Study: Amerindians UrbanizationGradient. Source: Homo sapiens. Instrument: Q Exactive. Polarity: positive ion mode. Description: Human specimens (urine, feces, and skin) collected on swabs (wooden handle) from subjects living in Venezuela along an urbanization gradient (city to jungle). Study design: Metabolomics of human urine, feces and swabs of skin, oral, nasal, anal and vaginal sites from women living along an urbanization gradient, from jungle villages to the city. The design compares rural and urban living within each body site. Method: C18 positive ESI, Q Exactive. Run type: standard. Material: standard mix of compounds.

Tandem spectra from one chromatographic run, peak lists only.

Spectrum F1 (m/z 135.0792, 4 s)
56.038:2;83.024:3;84.032:11;
93.045:100;94.053:81;95.061:4;
107.086:3;135.079:66

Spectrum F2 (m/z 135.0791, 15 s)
56.037:2;83.024:4;84.032:12;
93.045:100;94.053:80;95.061:3;
135.079:67

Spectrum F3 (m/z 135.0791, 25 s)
56.037:2;83.024:3;84.032:11;
93.045:100;94.053:84;95.061:3;
135.079:67

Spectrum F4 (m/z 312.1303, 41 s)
71.086:2;84.960:9;85.101:2;
174.901:2;180.088:100;181.091:3;
187.873:2;192.911:13;210.922:3;
212.252:2;220.907:9;230.890:2;
238.915:3;248.900:27;260.931:2;
266.911:22;288.928:10;289.929:3

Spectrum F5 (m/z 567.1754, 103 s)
54.040:4;94.992:4;116.002:6;
160.029:6;163.111:4;192.034:16;
206.049:9;259.075:100;277.086:85;
344.129:19;547.403:5

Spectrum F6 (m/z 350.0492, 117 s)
90.977:14;163.007:3;181.018:35;
184.005:3;199.028:79;200.032:2;
217.039:10;244.980:8;262.990:100;
263.994:3;281.000:93;286.006:26;
299.011:7;304.016:15

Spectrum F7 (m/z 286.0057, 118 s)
55.072:4;63.050:4;177.107:5;
181.017:34;184.003:6;199.028:100;
217.038:8;222.901:5;244.979:6;
262.990:72;267.161:5;268.188:8;
279.134:6;280.999:82;282.004:5

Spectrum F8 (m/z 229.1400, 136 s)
55.055:5;57.070:5;109.102:9;
111.081:6;147.117:7;179.023:7;
192.895:7;193.123:8;229.141:100

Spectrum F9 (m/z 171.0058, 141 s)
67.055:2;89.071:2;99.003:10;
109.101:4;122.019:57;125.961:3;
130.967:5;132.004:18;148.977:11;
149.941:3;150.014:100

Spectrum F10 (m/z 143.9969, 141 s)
56.965:13;62.930:2;70.013:11;
79.018:100;84.960:75;88.023:64;
97.008:3;97.028:3;102.970:21;
120.024:5;120.981:11;121.966:15;
122.019:26

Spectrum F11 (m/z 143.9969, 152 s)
56.965:12;70.013:12;79.018:100;
84.960:53;88.023:64;97.008:2;
97.029:3;102.970:14;120.024:4;
120.981:7;121.966:14;122.019:22

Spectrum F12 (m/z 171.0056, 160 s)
99.003:11;109.101:3;122.019:60;
125.961:3;130.966:3;132.004:19;
148.977:10;149.941:4;150.014:100

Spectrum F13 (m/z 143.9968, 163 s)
56.965:13;62.929:2;70.013:12;
79.018:100;81.014:2;84.960:56;
88.023:64;97.008:2;97.028:3;
102.970:16;120.024:4;120.981:8;
121.966:16;122.019:25

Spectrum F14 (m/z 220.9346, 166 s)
59.050:3;90.977:100;106.066:6;
118.087:2;174.985:11;175.028:15;
193.039:3;198.000:3

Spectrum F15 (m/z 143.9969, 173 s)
56.965:12;62.930:2;70.013:12;
79.018:100;81.014:2;84.960:37;
88.023:66;97.028:3;102.970:11;
120.024:3;120.981:5;121.966:14;
122.019:20

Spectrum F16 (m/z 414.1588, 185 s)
84.960:55;102.970:9;120.981:3;
345.135:2;373.132:14;391.143:100;
392.146:10;409.154:11;414.157:4

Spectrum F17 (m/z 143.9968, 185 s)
56.965:13;70.013:13;79.018:100;
84.960:41;88.023:65;97.029:3;
102.970:11;120.024:2;120.981:6;
121.966:12;122.019:16

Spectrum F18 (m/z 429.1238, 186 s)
54.054:3;90.100:5;140.068:5;
215.016:4;224.889:5;245.999:6;
282.071:7;301.017:10;319.027:4;
388.097:23;394.266:5;406.107:100;
407.111:6

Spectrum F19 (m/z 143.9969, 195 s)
56.965:12;70.013:12;79.018:100;
84.960:24;88.023:60;97.029:3;
102.970:6;120.981:4;121.966:12;
122.019:13

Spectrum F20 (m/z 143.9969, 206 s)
56.965:12;70.013:13;79.018:100;
81.014:2;84.960:22;88.023:61;
97.029:3;102.970:6;117.070:3;
120.981:3;121.966:11;122.019:12

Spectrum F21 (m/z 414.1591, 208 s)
56.965:5;84.960:15;102.970:3;
345.137:15;359.116:4;363.148:20;
364.150:2;373.132:20;391.143:100;
392.147:10;409.154:11;414.158:4

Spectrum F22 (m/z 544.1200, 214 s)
55.076:2;66.046:2;84.960:6;
140.068:6;142.123:5;160.133:85;
161.137:5;176.939:4;186.923:12;
204.934:56;214.918:19;222.945:18;
232.929:100;238.920:3;250.939:72;
255.946:3;419.744:3;447.102:6;
457.081:25;475.096:79;476.098:5;
493.107:70;494.108:5;498.113:5;
516.118:4;521.100:5

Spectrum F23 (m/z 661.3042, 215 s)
84.960:6;345.139:8;363.149:5;
373.132:16;391.143:100;392.145:8;
409.154:15;414.159:5

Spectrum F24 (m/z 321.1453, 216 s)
83.026:4;123.116:5;285.177:6;
321.144:100

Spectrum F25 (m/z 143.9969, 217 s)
56.965:13;70.013:13;79.018:100;
81.014:2;84.960:15;88.023:62;
97.029:2;102.970:4;120.981:2;
121.966:10;122.019:11

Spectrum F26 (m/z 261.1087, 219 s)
90.977:95;95.086:3;99.069:3;
117.069:3;139.088:3;172.952:20;
190.964:4;195.969:3;220.935:4;
261.109:100

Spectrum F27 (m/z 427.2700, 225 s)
67.921:2;140.068:4;206.929:2;
227.191:2;232.928:23;250.940:17;
336.888:3;362.887:4;367.090:3;
427.267:100

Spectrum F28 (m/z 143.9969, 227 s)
56.965:11;70.013:13;79.018:100;
81.014:2;84.960:12;88.023:58;
97.028:2;102.970:3;120.981:2;
121.966:9;122.019:10

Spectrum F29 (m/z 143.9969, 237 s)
56.965:12;70.013:13;79.018:100;
84.960:12;88.023:59;97.028:3;
102.970:3;121.966:9;122.019:9

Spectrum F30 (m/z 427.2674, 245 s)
82.073:4;101.060:5;112.873:4;
165.192:4;232.928:45;250.939:36;
306.770:4;336.889:5;363.087:5;
380.894:5;427.267:100

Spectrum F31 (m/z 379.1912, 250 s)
50.982:1;165.091:2;197.806:2;
254.187:1;379.188:100

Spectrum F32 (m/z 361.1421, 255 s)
109.091:4;137.116:6;192.092:5;
245.243:5;321.146:24;361.142:100

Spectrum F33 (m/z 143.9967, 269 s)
56.965:12;70.013:13;79.018:100;
84.960:6;88.023:55;97.029:2;
121.966:7;122.019:5

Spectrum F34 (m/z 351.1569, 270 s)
56.965:1;71.087:1;90.977:6;
133.065:1;157.065:3;159.080:1;
173.072:2;183.814:1;197.095:1;
213.127:3;232.237:1;253.160:7;
254.163:1;271.170:4;281.137:2;
287.094:1;290.142:14;299.146:13;
305.107:1;319.659:1;327.128:6;
328.664:1;345.138:6;351.157:100

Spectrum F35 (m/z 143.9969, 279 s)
56.965:12;70.013:14;79.018:100;
81.015:2;84.960:6;88.023:56;
121.966:9;122.019:5

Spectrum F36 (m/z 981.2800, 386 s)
73.047:22;91.058:81;114.073:7;
149.045:14;167.056:66;168.056:6;
221.085:16;225.044:40;226.044:4;
227.023:5;239.095:62;240.096:13;
281.051:11;283.028:3;285.010:16;
286.010:2;295.103:6;299.062:100;
300.062:30;301.060:5;341.020:3;
342.998:5;344.975:8;355.071:36;
356.071:10;359.029:47;360.030:17;
373.082:6;415.036:8;429.088:17;
430.091:9;447.346:6;503.107:5

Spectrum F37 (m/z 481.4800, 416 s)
64.978:3;66.019:3;89.060:4;
96.135:3;113.939:3;129.053:3;
191.170:3;197.202:4;197.942:3;
198.185:15;225.233:21;226.217:100;
226.238:5;227.222:4;243.243:29;
254.249:5;281.295:26;282.279:85;
283.281:4;299.306:19;308.172:3;
310.311:12;358.138:3;388.857:3;
481.475:18

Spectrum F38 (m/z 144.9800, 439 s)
62.930:17;103.956:11;121.966:100;
144.982:6

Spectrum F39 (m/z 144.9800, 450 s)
62.930:17;103.956:10;121.966:100;
144.982:6

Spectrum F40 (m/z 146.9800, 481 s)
64.928:17;64.955:2;84.960:7;
86.956:2;88.953:6;97.008:5;
105.070:3;105.954:8;118.065:2;
121.966:3;122.019:9;122.970:3;
123.023:4;123.965:100;124.015:39;
142.026:5;146.981:6
